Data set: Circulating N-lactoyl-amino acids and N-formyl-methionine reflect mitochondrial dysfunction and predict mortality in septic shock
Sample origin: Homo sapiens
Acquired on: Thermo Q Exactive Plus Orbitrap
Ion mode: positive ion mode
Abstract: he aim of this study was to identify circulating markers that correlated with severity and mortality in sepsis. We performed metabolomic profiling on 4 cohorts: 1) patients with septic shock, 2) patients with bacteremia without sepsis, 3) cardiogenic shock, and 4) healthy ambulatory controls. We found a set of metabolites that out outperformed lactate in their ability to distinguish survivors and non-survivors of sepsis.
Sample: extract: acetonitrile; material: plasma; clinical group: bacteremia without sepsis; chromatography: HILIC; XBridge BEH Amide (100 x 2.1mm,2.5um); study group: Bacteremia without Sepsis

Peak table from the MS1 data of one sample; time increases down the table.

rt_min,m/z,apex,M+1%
4.65,298.122,1.9e5,-
4.65,71.798,1.4e5,-
4.65,97.040,1.1e5,-
4.65,82.065,1.0e5,-
4.67,404.275,8.6e5,-
4.67,182.058,7.8e5,-
4.67,527.252,4.9e5,37
4.67,352.244,2.7e5,-
4.67,236.162,2.5e5,-
4.67,373.169,1.4e5,-
4.67,139.086,1.2e5,-
4.69,442.197,3.2e5,-
4.69,422.114,1.8e5,-
4.69,693.361,1.3e5,-
4.69,71.073,1.2e5,-
4.71,428.122,7.5e5,18
4.71,144.093,5.0e5,-
4.71,144.082,4.8e5,-
4.71,129.102,4.7e5,-
4.71,144.158,4.1e5,-
4.71,118.073,4.0e5,-
4.71,320.229,3.5e5,-
4.71,152.068,2.5e5,-
4.71,294.213,1.5e5,-
4.71,444.096,1.4e5,-
4.71,70.065,9.4e4,-
4.73,118.128,2.6e5,-
4.73,108.044,7.5e4,-
4.75,226.045,1.3e6,10
4.75,244.079,4.6e5,-
4.75,98.096,3.8e5,-
4.75,233.063,3.7e5,-
4.75,184.058,3.2e5,-
4.75,178.086,3.0e5,-
4.75,311.037,3.0e5,-
4.75,322.099,2.3e5,-
4.75,140.016,1.9e5,-
4.75,267.059,1.7e5,-
4.75,357.074,1.7e5,-
4.77,411.049,8.3e5,-
4.77,375.139,7.7e5,-
4.77,351.062,7.7e5,15
4.77,396.069,6.9e5,-
4.77,183.078,6.6e5,-
4.77,204.063,6.0e5,-
4.77,134.118,5.9e5,-
4.77,175.107,4.3e5,-
4.77,402.077,4.0e5,-
4.77,510.154,3.6e5,-
4.77,103.054,3.5e5,-
4.77,256.129,3.3e5,-
4.77,367.036,2.4e5,-
4.77,296.084,2.1e5,-
4.77,278.111,2.0e5,-
4.77,223.107,2.0e5,-
4.77,116.107,1.9e5,-
4.77,148.114,1.8e5,-
4.77,237.087,1.6e5,-
4.77,319.100,1.6e5,-
4.77,228.010,1.5e5,-
4.77,274.072,9.5e4,-
4.79,483.172,1.4e6,31
4.79,118.065,1.2e6,13
4.79,286.128,1.1e6,-
4.79,241.079,9.1e5,-
4.79,121.065,9.0e5,-
4.79,138.048,8.8e5,-
4.79,224.113,8.6e5,-
4.79,387.150,8.3e5,15
4.79,201.159,8.2e5,-
4.79,197.103,8.2e5,-
4.79,246.095,6.4e5,-
4.79,107.049,5.6e5,-
4.79,137.060,4.4e5,-
4.79,247.079,3.3e5,-
4.79,474.269,3.0e5,-
4.79,72.080,3.0e5,-
4.79,291.105,2.1e5,-
4.79,311.073,2.0e5,-
4.79,109.065,2.0e5,-
4.79,77.038,1.8e5,-
4.79,577.086,1.8e5,-
4.79,459.219,1.8e5,-
4.79,391.100,1.7e5,-
4.79,200.037,1.7e5,-
4.79,164.070,1.7e5,-
4.79,257.053,1.7e5,-
4.79,206.102,1.2e5,-
4.79,268.090,1.0e5,-
4.79,113.060,8.7e4,-
4.79,113.071,8.4e4,-
4.79,492.143,7.3e4,-
4.81,372.066,9.4e5,18
4.81,219.097,5.8e5,-
4.81,721.143,4.8e5,-
4.81,134.060,4.3e5,-
4.81,241.154,3.0e5,-
4.81,353.084,3.0e5,-
4.81,90.091,1.9e5,-
4.81,176.011,1.7e5,-
4.81,406.116,1.4e5,-
4.81,172.096,1.2e5,-
4.81,101.071,8.9e4,-
4.81,187.107,8.3e4,-
4.81,190.107,7.8e4,-
4.81,167.037,7.6e4,-
4.83,486.186,1.4e6,24
4.83,196.108,1.4e6,10
4.83,275.102,9.0e5,-
4.83,255.134,8.5e5,12
4.83,139.052,8.3e5,-
4.83,699.161,5.8e5,-
4.83,383.094,5.2e5,-
4.83,281.149,3.8e5,-
4.83,159.113,3.1e5,-
4.83,93.057,2.3e5,-
4.83,242.113,1.5e5,-
4.83,153.066,1.5e5,-
4.83,348.128,1.4e5,-
4.83,92.049,1.2e5,-
4.83,213.084,1.1e5,-
4.83,344.134,1.1e5,-
4.83,115.061,9.4e4,-
4.83,758.567,9.4e4,-
4.83,383.057,8.2e4,-
4.83,151.086,8.2e4,-
4.83,150.055,7.8e4,-
4.85,119.016,9.7e5,-
4.85,497.080,7.7e5,-
4.85,166.086,7.5e5,-
4.85,297.144,6.7e5,-
4.85,677.179,4.7e5,-
4.85,253.154,4.4e5,-
4.85,269.149,3.7e5,-
4.85,201.984,3.5e5,-
4.85,149.060,3.5e5,-
4.85,277.176,3.4e5,-
4.85,227.139,3.1e5,-
4.85,378.139,2.8e5,-
4.85,175.071,2.7e5,-
4.85,160.108,2.2e5,-
4.85,219.145,2.2e5,-
4.85,191.103,2.2e5,-
4.85,303.191,2.1e5,-
4.85,542.186,2.0e5,-
4.85,252.090,1.8e5,-
4.85,169.058,1.6e5,-
4.85,169.061,1.3e5,-
4.85,115.069,1.1e5,-
4.85,478.192,1.0e5,-
4.85,99.044,9.4e4,-
4.85,103.087,7.7e4,-
4.85,225.116,7.6e4,-
4.85,219.113,7.4e4,-
4.86,129.066,5.7e5,-
4.86,485.162,5.6e5,25
4.86,475.191,4.3e5,-
4.86,147.076,4.0e5,-
4.86,188.103,3.9e5,-
4.86,157.097,3.9e5,-
4.86,122.081,3.8e5,-
4.86,195.032,2.3e5,-
4.86,307.095,1.9e5,-
4.86,260.058,1.6e5,-
4.86,136.043,1.4e5,-
4.86,475.099,1.3e5,-
4.86,600.113,1.0e5,-
4.86,254.059,8.6e4,-
4.88,453.117,8.6e5,21
4.88,319.186,6.1e5,-
4.88,222.079,5.2e5,-
4.88,140.071,4.4e5,-
4.88,373.160,3.6e5,-
4.88,538.148,3.4e5,27
4.88,161.094,2.5e5,-
4.88,725.128,2.3e5,-
4.88,217.118,1.7e5,-
4.88,73.077,9.3e4,-
4.88,244.061,8.5e4,-
4.90,262.165,1.4e6,16
4.90,158.067,8.8e5,-
4.90,243.101,6.3e5,10
4.90,130.050,6.1e5,-
4.90,286.092,5.9e5,-
4.90,228.098,4.0e5,-
4.90,508.138,3.2e5,-
4.90,156.065,2.8e5,-
4.90,196.072,2.6e5,-
4.90,188.128,2.4e5,-
4.90,493.129,2.4e5,-
4.90,176.092,2.2e5,-
4.90,120.102,1.9e5,-
4.90,98.035,1.1e5,-
4.90,127.019,1.0e5,-
4.90,477.212,9.6e4,-
4.92,85.028,1.1e6,-
4.92,114.055,9.3e5,-
4.92,254.161,8.2e5,-
4.92,251.036,6.6e5,-
4.92,398.033,6.4e5,-
4.92,523.047,6.3e5,-
4.92,773.076,5.0e5,-
4.92,167.048,4.6e5,-
4.92,108.011,4.6e5,-
4.92,198.073,4.3e5,-
4.92,313.053,2.7e5,-
4.92,300.174,2.5e5,-
4.92,208.063,2.4e5,-
4.92,298.151,2.3e5,-
4.92,473.169,1.9e5,-
4.92,127.021,1.8e5,-
4.92,317.097,1.6e5,-
4.92,143.049,1.4e5,-
4.92,115.039,1.2e5,-
4.92,525.043,9.6e4,-
4.94,294.154,6.5e5,13
4.94,316.136,5.6e5,-
4.94,125.071,5.0e5,-
4.94,457.204,3.1e5,-
4.94,174.112,2.9e5,-
4.94,186.087,2.8e5,-
4.94,273.018,2.5e5,-
4.94,181.053,2.0e5,-
4.94,322.156,1.9e5,-
4.94,172.073,1.6e5,-
4.94,452.248,1.5e5,-
4.94,381.105,1.5e5,-
4.94,545.029,1.5e5,-
4.94,295.000,1.5e5,-
4.94,143.118,1.2e5,-
4.94,479.115,1.2e5,-
4.94,163.978,9.2e4,-
4.96,264.090,1.2e6,-
4.96,169.986,1.1e6,-
4.96,303.071,9.1e5,12
4.96,325.053,7.9e5,-
4.96,95.060,3.5e5,-
4.96,305.124,2.4e5,-
4.96,95.024,2.4e5,-
4.96,113.035,2.4e5,-
4.96,185.960,2.1e5,-
4.96,136.022,2.0e5,-
4.96,316.982,1.8e5,-
4.96,106.075,1.4e5,-
4.96,105.068,1.0e5,-
4.98,347.217,8.9e5,-
4.98,608.312,6.2e5,-
4.98,586.358,6.1e5,-
4.98,321.202,5.5e5,-
4.98,102.091,4.7e5,-
4.98,167.031,4.4e5,-
4.98,229.124,3.4e5,-
4.98,100.112,3.0e5,-
5.00,457.302,1.3e6,-
5.00,160.034,9.6e5,-
5.00,251.136,5.0e5,-
5.00,163.048,2.7e5,-
5.00,262.069,2.2e5,-
5.02,138.052,1.2e6,-
5.02,252.115,9.1e5,-
5.02,230.152,9.1e5,-
5.02,347.094,2.9e5,-
5.02,363.089,2.9e5,-
5.02,266.102,2.8e5,-
5.02,280.165,2.5e5,-
5.02,220.004,2.1e5,-
5.02,564.285,1.6e5,-
5.04,204.030,1.1e6,-
5.04,116.063,1.1e6,-
5.04,228.086,9.0e5,-
5.04,255.095,8.4e5,-
5.04,197.090,6.6e5,-
5.04,180.049,5.8e5,-
5.04,326.064,3.7e5,-
5.04,200.035,2.0e5,-
5.04,333.115,1.8e5,-
5.04,71.062,1.6e5,-
5.04,299.085,1.3e5,-
5.06,233.063,1.4e6,-
5.06,397.163,1.1e6,15
5.06,475.143,6.3e5,-
5.06,320.056,6.1e5,16
5.06,260.056,6.1e5,-
5.06,292.150,5.9e5,-
5.06,140.068,5.7e5,-
5.06,230.133,5.6e5,-
5.06,162.112,5.5e5,-
5.06,158.081,5.1e5,-
5.06,134.092,5.0e5,-
5.06,231.134,4.7e5,-
5.06,98.060,4.4e5,-
5.06,476.176,4.4e5,-
5.06,136.037,4.0e5,-
5.06,167.074,4.0e5,-
5.06,131.081,3.8e5,-
5.06,160.037,3.4e5,-
5.06,215.043,3.2e5,-
5.06,189.087,3.1e5,-
5.06,233.113,2.7e5,-
5.06,243.038,2.7e5,-
5.06,406.140,1.9e5,-
5.06,96.068,1.1e5,-
5.06,100.039,8.8e4,-
5.08,311.146,1.4e6,18
5.08,350.084,1.3e6,-
5.08,118.122,7.8e5,-
5.08,443.165,6.9e5,-
5.08,286.092,6.8e5,-
5.08,263.056,6.4e5,-
5.08,397.122,6.0e5,-
5.08,399.068,5.2e5,-
5.08,221.042,5.0e5,-
5.08,360.068,4.6e5,-
5.08,160.108,4.3e5,-
5.08,485.235,4.1e5,-
5.08,304.991,4.0e5,-
5.08,338.087,3.5e5,-
5.08,219.084,2.8e5,-
5.08,404.227,2.4e5,-
5.08,309.130,1.9e5,-
5.08,393.117,1.8e5,-
5.08,477.213,1.8e5,-
5.08,185.092,1.7e5,-
5.08,202.119,1.3e5,-
5.08,286.100,1.3e5,-
5.08,300.088,1.3e5,-
5.08,430.161,1.2e5,-
5.10,208.069,1.4e6,-
5.10,648.335,1.3e6,30
5.10,384.158,7.7e5,11
5.10,177.087,6.4e5,-
5.10,230.113,6.2e5,-
5.10,643.379,5.6e5,-
5.10,389.136,5.5e5,-
5.10,418.131,5.0e5,-
5.10,269.124,4.6e5,-
5.10,178.053,4.6e5,-
5.10,282.100,4.4e5,-
5.10,138.068,4.3e5,-
5.10,373.070,2.8e5,-
5.10,145.097,2.7e5,-
5.10,95.049,2.7e5,-
5.10,390.105,2.2e5,-
5.10,187.071,1.8e5,-
5.10,219.047,1.7e5,-
5.10,167.070,1.7e5,-
5.10,246.108,1.7e5,-
5.10,262.090,1.5e5,-
5.10,146.060,1.4e5,-
5.10,219.061,1.3e5,-
5.10,145.108,1.3e5,-
5.10,278.123,1.3e5,-
5.12,250.099,1.1e6,-
5.12,509.162,1.1e6,-
5.12,273.058,1.1e6,-
5.12,148.097,1.1e6,-
5.12,391.101,8.6e5,-
5.12,197.053,8.3e5,-
5.12,219.026,7.4e5,-
5.12,139.050,5.5e5,-
5.12,158.067,5.1e5,-
5.12,316.082,5.0e5,-
5.12,504.207,4.9e5,-
5.12,221.063,4.3e5,-
5.12,568.192,4.2e5,-
5.12,333.176,4.2e5,-
5.12,413.105,3.5e5,-
5.12,110.071,3.4e5,-
5.12,169.058,3.4e5,-
5.12,228.975,3.3e5,-
5.12,546.211,3.1e5,-
5.12,347.192,2.8e5,-
5.12,359.124,2.5e5,-
5.12,216.030,2.4e5,-
5.12,262.140,1.8e5,-
5.12,758.568,1.4e5,-
5.12,160.060,1.3e5,-
5.12,126.091,1.3e5,-
5.12,355.128,9.3e4,-
5.14,111.055,1.0e6,-
5.14,406.116,9.2e5,15
5.14,289.089,8.6e5,-
5.14,218.113,8.3e5,-
5.14,201.087,6.6e5,-
5.14,130.050,6.1e5,-
5.14,150.077,6.0e5,-
5.14,331.128,3.8e5,-
5.14,159.076,3.4e5,-
5.14,142.086,3.3e5,-
5.14,271.140,3.2e5,-
5.14,142.063,2.9e5,-
5.14,186.076,2.9e5,-
5.14,268.102,2.5e5,-
5.14,194.048,2.2e5,-
5.14,221.113,2.2e5,-
5.14,155.042,1.7e5,-
5.14,219.097,1.6e5,-
5.14,95.024,1.6e5,-
5.14,203.102,1.6e5,-
5.14,113.034,1.2e5,-
